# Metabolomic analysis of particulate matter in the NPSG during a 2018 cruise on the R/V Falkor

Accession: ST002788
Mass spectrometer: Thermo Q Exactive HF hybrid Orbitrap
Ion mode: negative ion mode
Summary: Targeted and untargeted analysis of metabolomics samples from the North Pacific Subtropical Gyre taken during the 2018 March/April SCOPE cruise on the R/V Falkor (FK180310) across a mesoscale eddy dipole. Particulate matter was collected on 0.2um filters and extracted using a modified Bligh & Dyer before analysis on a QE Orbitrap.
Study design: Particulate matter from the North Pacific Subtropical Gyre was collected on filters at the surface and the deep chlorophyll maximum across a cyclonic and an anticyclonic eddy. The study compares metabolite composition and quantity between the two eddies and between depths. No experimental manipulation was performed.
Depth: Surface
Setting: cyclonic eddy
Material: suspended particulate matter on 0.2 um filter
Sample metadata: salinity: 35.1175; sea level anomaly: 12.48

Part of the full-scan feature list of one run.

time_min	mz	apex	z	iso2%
12.16	134.981	6.1e5	-	-
12.17	125.899	1.9e5	-	-
12.19	132.867	3.1e5	-	-
12.19	134.864	2.3e5	-	-
12.19	257.939	1.2e5	-	-
12.25	149.962	1.3e5	-	-
12.27	199.170	3.2e5	-	-
12.27	127.896	1.0e5	-	-
12.27	237.124	8.7e4	-	-
12.28	108.936	1.1e5	-	-
12.28	87.019	9.8e4	-	-
12.30	60.967	5.9e5	-	-
12.30	97.040	1.5e5	-	-
12.30	111.019	1.1e5	-	-
12.30	117.055	9.8e4	-	-
12.31	91.029	6.9e5	-	-
12.31	61.017	6.2e5	-	-
12.31	68.013	4.9e5	-	-
12.31	92.024	4.7e5	-	-
12.31	136.051	4.7e5	-	-
12.31	65.013	4.5e5	-	-
12.31	148.051	4.4e5	-	-
12.31	120.056	4.4e5	-	-
12.31	134.035	4.4e5	-	-
12.31	82.029	4.1e5	-	-
12.31	121.051	4.0e5	-	-
12.31	163.062	3.7e5	-	-
12.31	133.051	3.2e5	-	-
12.31	150.066	3.2e5	-	-
12.31	175.062	3.0e5	-	-
12.31	107.024	2.9e5	-	-
12.31	123.055	2.7e5	-	-
12.31	108.019	2.0e5	-	-
12.31	138.066	1.8e5	-	-
12.31	114.019	1.5e5	-	-
12.31	245.103	1.0e5	-	-
12.33	131.035	5.1e5	-	-
12.33	122.035	4.6e5	-	-
12.33	66.009	4.2e5	-	-
12.33	157.051	4.0e5	-	-
12.33	65.997	3.6e5	-	-
12.33	110.035	2.7e5	-	-
12.33	125.035	2.3e5	-	-
12.33	93.008	2.0e5	-	-
12.33	146.071	1.9e5	-	-
12.33	149.046	1.8e5	-	-
12.33	90.009	1.7e5	-	-
12.33	172.062	1.5e5	-	-
12.33	137.035	1.3e5	-	-
12.33	133.040	1.0e5	-	-
12.33	208.950	8.8e4	-	-
12.34	71.013	1.1e5	-	-
12.36	133.013	4.2e5	-	-
12.36	156.942	1.8e5	-	-
12.36	227.418	1.6e5	-	-
12.37	94.913	1.7e5	-	-
12.37	217.108	1.2e5	-	-
12.39	61.010	1.2e5	-	-
12.39	256.947	1.0e5	-	-
12.40	117.003	1.1e5	-	-
12.42	112.985	1.1e5	-	-
12.42	96.056	1.1e5	-	-
12.42	113.060	9.3e4	-	-
12.43	171.102	1.3e5	-	-
12.43	112.998	9.7e4	-	-
12.43	275.114	8.6e4	-	-
12.43	152.970	8.4e4	-	-
12.45	198.078	1.6e5	-	-
12.45	158.008	1.1e5	-	-
12.45	184.007	1.0e5	-	-
12.45	560.876	9.9e4	-	-
12.46	92.024	5.2e5	-	-
12.46	118.040	4.6e5	-	-
12.46	130.040	4.1e5	-	-
12.46	186.078	2.8e5	-	-
12.46	149.046	2.2e5	-	-
12.46	144.056	1.8e5	-	-
12.46	172.062	1.5e5	-	-
12.46	96.911	1.2e5	-	-
12.46	135.055	1.2e5	-	-
12.48	60.870	5.3e5	-	-
12.49	61.003	2.7e5	-	-
12.49	60.974	1.5e5	-	-
12.51	125.035	1.3e5	-	-
12.51	174.940	8.3e4	-	-
12.52	60.957	2.8e5	-	-
12.54	172.957	1.2e5	-	-
12.55	60.870	5.0e5	-	-
12.55	115.075	3.7e5	-	-
12.55	149.962	1.2e5	-	-
12.57	140.965	3.9e5	-	-
12.57	61.027	1.7e5	-	-
12.57	61.998	1.6e5	-	-
12.57	61.005	1.2e5	-	-
12.57	160.979	8.6e4	-	-
12.58	60.967	5.3e5	-	-
12.58	61.037	1.1e5	-	-
12.58	132.867	9.5e4	-	-
12.63	172.976	2.0e5	-	-
12.63	94.913	1.2e5	-	-
12.64	61.017	5.6e5	-	-
12.66	120.056	3.7e5	-	-
12.66	118.040	3.2e5	-	-
12.66	177.077	1.9e5	-	-
12.66	60.974	1.5e5	-	-
12.66	108.936	8.7e4	-	-
12.67	138.019	1.0e5	-	-
12.69	203.092	1.4e5	-	-
12.69	157.086	1.2e5	-	-
12.70	185.154	1.2e5	-	-
12.70	136.076	1.2e5	-	-
12.70	149.994	1.2e5	-	-
12.72	94.963	1.1e5	-	-
12.73	60.967	5.9e5	-	-
12.73	243.124	1.5e5	-	-
12.75	80.011	1.3e5	-	-
12.75	71.013	1.1e5	-	-
12.76	135.944	1.6e5	-	-
12.78	206.952	3.1e5	-	-
12.78	116.019	1.2e5	-	-
12.78	174.941	1.1e5	-	-
12.79	80.964	5.6e5	-	-
12.79	108.056	1.3e5	-	-
12.79	100.039	1.3e5	-	-
12.83	99.019	1.6e5	-	-
12.83	149.962	1.3e5	-	-
12.83	284.268	1.2e5	-	-
12.83	117.055	8.9e4	-	-
12.84	82.040	3.3e5	-	-
12.84	93.008	1.9e5	-	-
12.84	219.087	1.5e5	-	-
12.84	114.019	1.4e5	-	-
12.84	115.003	1.1e5	-	-
12.84	128.034	9.0e4	-	-
12.87	92.024	6.2e5	-	-
12.87	136.051	6.0e5	-	-
12.87	148.051	5.5e5	-	-
12.87	65.013	5.1e5	-	-
12.87	130.040	5.1e5	-	-
12.87	66.009	4.9e5	-	-
12.87	122.035	4.7e5	-	-
12.87	150.066	4.7e5	-	-
12.87	163.062	4.6e5	-	-
12.87	81.045	4.4e5	-	-
12.87	134.035	4.1e5	-	-
12.87	171.067	4.1e5	-	-
12.87	157.051	3.9e5	-	-
12.87	124.051	3.8e5	-	-
12.87	107.024	3.7e5	-	-
12.87	186.078	3.4e5	-	-
12.87	110.035	3.2e5	-	-
12.87	95.024	3.2e5	-	-
12.87	162.067	3.1e5	-	-
12.87	175.062	3.0e5	-	-
12.87	189.077	2.8e5	-	-
12.87	102.988	2.8e5	-	-
12.87	125.035	2.7e5	-	-
12.87	90.009	2.5e5	-	-
12.87	121.040	2.3e5	-	-
12.87	173.082	2.1e5	-	-
12.87	149.046	2.1e5	-	-
12.87	96.008	1.7e5	-	-
12.87	61.010	1.5e5	-	-
12.87	94.913	1.4e5	-	-
12.87	191.056	1.4e5	-	-
12.87	113.035	1.4e5	-	-
12.87	158.046	1.2e5	-	-
12.87	225.089	1.1e5	-	-
12.87	89.013	1.1e5	-	-
12.87	135.055	9.9e4	-	-
12.89	60.870	6.2e5	-	-
12.89	60.958	2.0e5	-	-
12.89	83.993	1.1e5	-	-
12.89	185.154	9.2e4	-	-
12.92	243.124	1.6e5	-	-
12.92	149.994	1.1e5	-	-
12.93	121.051	5.2e5	-	-
12.93	120.056	5.0e5	-	-
12.93	86.024	2.9e5	-	-
12.93	133.051	2.7e5	-	-
12.93	187.062	1.9e5	-	-
12.95	98.024	2.3e5	-	-
12.95	157.015	2.2e5	-	-
12.95	149.008	1.3e5	-	-
12.96	103.998	4.1e5	-	-
12.96	176.932	2.5e5	-	-
12.98	256.877	2.7e5	-	-
12.98	164.934	2.6e5	-	-
12.99	93.033	3.2e5	-	-
13.01	105.045	4.2e5	-	-
13.01	336.846	2.4e5	-	-
13.02	95.983	5.5e5	-	-
13.02	96.713	5.3e5	-	-
13.04	114.935	2.9e5	-	-
13.05	60.870	5.1e5	-	-
13.05	227.416	4.9e5	-	-
13.07	61.036	2.8e5	-	-
13.10	194.977	2.8e5	-	-
13.11	129.055	4.9e5	-	-
13.11	60.947	3.3e5	-	-
13.14	735.845	6.1e5	-	-
13.14	413.833	5.1e5	-	-
13.16	227.416	5.6e5	-	-
13.16	111.946	5.3e5	-	-
13.16	178.912	2.6e5	-	-
13.17	198.919	6.2e5	-	-
13.17	548.747	6.1e5	-	-
13.17	115.075	4.2e5	-	-
13.17	100.954	4.2e5	-	-
13.17	316.871	4.2e5	-	-
13.17	334.835	2.5e5	-	-
13.19	107.944	7.0e5	-	-
13.19	218.905	6.5e5	-	-
13.19	97.030	6.1e5	-	-
13.19	627.790	6.1e5	-	-
13.19	434.801	4.8e5	-	-
13.19	194.877	2.9e5	-	-
13.20	96.888	7.0e5	-	-
13.20	198.927	4.4e5	-	-
13.23	227.413	6.1e5	-	-
13.23	740.789	5.0e5	-	-
13.23	214.070	3.5e5	-	-
13.23	529.823	3.1e5	-	-
13.25	254.871	5.1e5	-	-
13.25	91.029	4.7e5	-	-
13.25	96.994	4.0e5	-	-
13.26	757.815	5.4e5	-	-
13.26	533.770	5.1e5	-	-
13.26	512.796	4.9e5	-	-
13.26	752.871	3.6e5	-	-
13.28	123.901	6.1e5	-	-
13.28	759.812	3.4e5	-	-
13.28	75.008	2.7e5	-	-
13.29	434.815	6.1e5	-	-
13.29	526.777	4.5e5	-	-
13.29	115.039	4.1e5	-	-
13.31	156.903	6.1e5	-	-
13.31	96.888	4.7e5	-	-
13.32	644.818	4.3e5	-	-
13.32	87.044	3.0e5	-	-
13.32	262.903	2.7e5	-	-
13.37	96.994	3.2e5	-	-
13.37	61.027	2.3e5	-	-
13.38	60.870	4.8e5	-	-
13.40	97.965	3.2e5	-	-
13.43	60.870	5.9e5	-	-
13.43	194.229	1.8e5	-	-
13.44	103.998	4.4e5	-	-
13.44	114.935	3.3e5	-	-
13.44	199.170	2.6e5	-	-
13.44	170.883	2.6e5	-	-
13.46	84.008	2.7e5	-	-
13.49	338.831	1.6e5	-	-
13.52	60.967	6.6e5	-	-
13.52	61.017	6.0e5	-	-
13.52	262.903	2.4e5	-	-
13.54	61.009	1.9e5	-	-
13.55	78.918	4.8e5	-	-
13.55	117.018	3.1e5	-	-
13.55	336.846	2.6e5	-	-
13.55	348.870	2.0e5	-	-
13.57	68.013	6.0e5	-	-
13.57	81.045	4.5e5	-	-
13.57	129.055	3.8e5	-	-
13.57	75.008	3.0e5	-	-
13.61	336.834	4.8e5	-	-
13.61	97.029	2.4e5	-	-
13.64	96.714	5.0e5	-	-
13.64	89.023	2.0e5	-	-
13.66	272.855	2.4e5	-	-
13.67	274.888	2.2e5	-	-
13.67	129.091	1.9e5	-	-
13.67	96.911	1.8e5	-	-
13.69	338.831	2.3e5	-	-
13.70	164.934	3.8e5	-	-
13.70	61.027	2.5e5	-	-
13.70	346.872	2.4e5	-	-
13.72	352.812	2.5e5	-	-
13.72	101.060	2.3e5	-	-
13.72	249.970	2.1e5	-	-
13.73	120.056	6.9e5	-	-
13.73	148.051	6.7e5	-	-
13.73	133.051	6.4e5	-	-
13.73	105.045	5.4e5	-	-
13.73	136.051	5.3e5	-	-
13.73	171.067	5.1e5	-	-
13.73	159.067	4.5e5	-	-
13.73	80.916	4.4e5	-	-
13.73	93.008	3.8e5	-	-
13.73	189.078	3.4e5	-	-
13.73	162.067	3.2e5	-	-
13.73	187.062	3.0e5	-	-
13.73	150.066	2.9e5	-	-
13.73	147.067	2.8e5	-	-
13.73	110.035	2.3e5	-	-
13.73	149.046	2.2e5	-	-
13.73	121.040	2.0e5	-	-
13.73	146.071	1.9e5	-	-
13.73	60.974	1.9e5	-	-
13.75	123.055	3.0e5	-	-
13.75	61.009	1.8e5	-	-
13.76	61.036	2.7e5	-	-
13.76	98.023	2.4e5	-	-
13.78	127.039	2.0e5	-	-
13.79	256.877	3.9e5	-	-
13.79	277.130	2.0e5	-	-
13.79	258.874	1.9e5	-	-
13.81	61.017	6.1e5	-	-
13.82	60.870	5.3e5	-	-
13.82	238.879	3.1e5	-	-
13.82	210.908	2.8e5	-	-
13.82	191.056	1.6e5	-	-
13.82	61.004	1.5e5	-	-
13.84	60.967	6.3e5	-	-
13.84	171.138	1.7e5	-	-
13.85	96.977	3.6e5	-	-
13.85	125.899	2.0e5	-	-
13.85	60.957	1.9e5	-	-
13.85	284.268	1.4e5	-	-
13.88	157.051	4.2e5	-	-
13.88	129.018	2.3e5	-	-
13.88	121.040	1.4e5	-	-
13.88	173.082	1.4e5	-	-
13.88	103.003	1.1e5	-	-
13.88	134.960	1.0e5	-	-
13.90	131.035	4.2e5	-	-
13.90	73.028	3.1e5	-	-
13.90	61.027	2.8e5	-	-
13.90	133.040	1.5e5	-	-
13.90	170.883	1.4e5	-	-
13.90	146.071	1.3e5	-	-
13.91	88.987	3.1e5	-	-
13.91	243.124	1.7e5	-	-
13.93	82.029	4.5e5	-	-
13.93	76.969	3.1e5	-	-
13.93	111.055	2.2e5	-	-
13.93	61.036	1.8e5	-	-
13.93	203.093	1.7e5	-	-
13.94	95.979	1.5e5	-	-
13.94	231.087	9.8e4	-	-
13.96	196.885	1.6e5	-	-
13.97	187.097	1.2e5	-	-
13.99	60.870	6.0e5	-	-
13.99	176.932	3.8e5	-	-
13.99	166.054	1.5e5	-	-
13.99	150.950	1.1e5	-	-
14.01	191.019	9.8e4	-	-
14.02	68.013	7.1e5	-	-
14.02	92.024	7.0e5	-	-
14.02	65.013	6.8e5	-	-
14.02	148.051	6.7e5	-	-
14.02	131.035	6.4e5	-	-
14.02	136.051	6.0e5	-	-
14.02	120.056	5.5e5	-	-
14.02	171.067	5.2e5	-	-
14.02	134.035	4.9e5	-	-
14.02	163.062	4.7e5	-	-
14.02	130.040	4.7e5	-	-
14.02	186.078	4.4e5	-	-
14.02	157.051	4.4e5	-	-
14.02	159.067	3.9e5	-	-
14.02	123.055	3.8e5	-	-
14.02	110.035	3.6e5	-	-
14.02	95.024	3.5e5	-	-
14.02	108.019	3.3e5	-	-
14.02	175.062	3.2e5	-	-
14.02	150.066	3.2e5	-	-
14.02	124.051	3.0e5	-	-
14.02	189.078	2.9e5	-	-
14.02	173.045	2.9e5	-	-
14.02	162.067	2.8e5	-	-
14.02	177.077	2.7e5	-	-
14.02	173.082	2.7e5	-	-
14.02	138.066	2.6e5	-	-
14.02	98.024	2.5e5	-	-
14.02	93.008	2.4e5	-	-
14.02	97.040	2.4e5	-	-
14.02	190.073	2.3e5	-	-
14.02	121.040	2.2e5	-	-
14.02	216.089	2.2e5	-	-
14.02	111.019	2.0e5	-	-
14.02	146.035	1.9e5	-	-
14.02	201.077	1.8e5	-	-
14.02	172.062	1.8e5	-	-
14.02	147.029	1.7e5	-	-
14.02	198.078	1.7e5	-	-
14.02	133.059	1.2e5	-	-
14.02	150.030	1.1e5	-	-
14.02	110.043	1.1e5	-	-
14.04	166.062	1.4e5	-	-
14.04	289.130	1.3e5	-	-
14.04	189.040	1.2e5	-	-
14.04	337.835	1.0e5	-	-
14.05	92.959	4.5e5	-	-
14.05	252.921	1.4e5	-	-
14.07	65.997	3.1e5	-	-
14.07	67.029	1.2e5	-	-
14.08	61.005	1.8e5	-	-
14.08	60.979	1.5e5	-	-
14.10	99.019	1.7e5	-	-
